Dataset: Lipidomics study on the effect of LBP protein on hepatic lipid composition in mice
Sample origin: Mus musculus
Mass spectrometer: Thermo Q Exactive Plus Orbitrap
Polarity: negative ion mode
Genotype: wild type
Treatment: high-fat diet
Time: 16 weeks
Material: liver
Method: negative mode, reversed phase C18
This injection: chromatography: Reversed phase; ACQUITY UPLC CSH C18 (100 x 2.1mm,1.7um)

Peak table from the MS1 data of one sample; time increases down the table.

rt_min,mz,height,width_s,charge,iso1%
9.93,926.515,1.0e5,7,-,-
9.93,505.329,1.0e5,47,-,-
9.93,780.468,9.6e4,7,-,-
9.93,280.936,8.6e4,43,-,-
9.93,215.163,6.5e4,42,-,-
9.93,299.184,4.8e4,36,-,-
9.93,231.003,4.4e4,21,-,-
9.93,259.117,4.4e4,15,-,-
9.96,318.735,3.5e5,7,-,-
9.96,835.526,3.0e5,7,-,-
9.96,902.509,2.1e5,7,1,50
9.96,788.577,1.9e5,6,1,41
9.96,215.018,1.2e5,36,-,-
9.96,243.195,6.8e4,17,-,-
9.96,807.489,6.0e4,6,-,-
9.96,322.902,5.6e4,6,-,-
9.96,204.939,4.5e4,35,-,-
9.98,816.512,3.6e5,7,1,48
9.98,378.916,3.6e5,8,-,-
9.98,384.933,3.3e5,8,-,-
9.98,452.920,2.4e5,6,-,-
9.98,326.901,2.0e5,11,-,-
9.98,860.537,1.8e5,8,1,54
9.98,884.498,1.7e5,7,-,-
9.98,514.890,1.5e5,8,-,-
9.98,367.904,1.4e5,8,-,-
9.98,520.907,1.4e5,7,-,-
9.98,306.935,1.3e5,39,-,-
9.98,462.875,1.1e5,13,-,-
9.98,258.914,1.1e5,11,-,-
9.98,970.495,1.0e5,6,-,-
9.98,203.058,9.8e4,32,-,-
9.98,211.881,9.5e4,6,-,-
9.98,306.917,9.4e4,8,-,-
9.98,254.915,9.3e4,8,-,-
9.98,530.862,9.2e4,7,-,-
9.98,952.488,8.5e4,6,-,-
9.98,388.871,7.5e4,7,-,-
9.98,435.891,7.1e4,11,-,-
9.98,806.487,6.6e4,6,-,-
9.98,374.904,6.1e4,6,-,-
9.98,279.855,6.1e4,10,-,-
9.98,456.859,5.9e4,7,-,-
9.98,248.898,4.5e4,7,-,-
9.98,1020.472,3.9e4,7,-,-
10.00,210.948,1.6e5,39,-,-
10.00,229.872,7.6e4,35,-,-
10.00,335.889,6.9e4,32,-,-
10.00,928.526,6.7e4,6,-,-
10.00,455.099,5.8e4,8,-,-
10.00,214.952,5.5e4,10,-,-
10.00,372.899,4.4e4,7,-,-
10.02,976.501,2.9e5,6,-,-
10.02,1050.504,2.9e5,7,1,48
10.02,230.954,1.7e5,50,-,-
10.02,1044.488,1.6e5,6,-,-
10.02,972.490,1.4e5,6,-,-
10.02,905.510,1.1e5,6,-,-
10.02,814.592,9.4e4,6,-,-
10.02,998.495,8.3e4,6,-,-
10.02,299.000,6.8e4,30,-,-
10.02,313.076,6.1e4,6,-,-
10.02,214.992,5.9e4,21,-,-
10.02,225.895,4.2e4,10,-,-
10.05,908.513,3.5e5,7,1,58
10.05,836.512,3.3e5,6,1,54
10.05,1512.112,2.8e5,6,-,-
10.05,924.486,2.2e5,7,-,-
10.05,701.509,1.9e5,7,1,53
10.05,830.520,1.8e5,6,-,-
10.05,992.473,1.7e5,7,1,55
10.05,1581.104,1.7e5,6,-,-
10.05,718.535,1.6e5,6,-,-
10.05,892.535,1.5e5,6,-,-
10.05,774.540,1.3e5,10,1,51
10.05,1060.462,1.1e5,6,-,-
10.05,898.507,9.8e4,6,-,-
10.05,493.239,9.3e4,35,-,-
10.05,965.491,8.6e4,6,-,-
10.05,225.111,7.4e4,35,-,-
10.05,297.205,6.5e4,29,-,-
10.05,269.138,4.9e4,11,-,-
10.05,253.143,3.9e4,26,-,-
10.07,226.799,3.0e5,62,-,-
10.07,561.486,2.5e5,48,-,-
10.07,911.568,2.5e5,6,-,-
10.07,204.955,7.7e4,30,-,-
10.07,583.468,7.2e4,29,-,-
10.07,267.195,7.2e4,31,-,-
10.07,513.340,4.9e4,33,-,-
10.07,205.070,4.0e4,10,-,-
10.09,1538.126,2.5e5,5,-,-
10.09,930.509,1.8e5,7,1,49
10.12,856.535,3.5e5,7,-,-
10.12,842.587,3.5e5,5,-,-
10.12,888.530,2.9e5,7,1,56
10.12,1002.515,2.4e5,7,-,-
10.12,918.550,2.2e5,7,-,-
10.12,221.023,1.8e5,12,-,-
10.12,1018.487,1.8e5,7,-,-
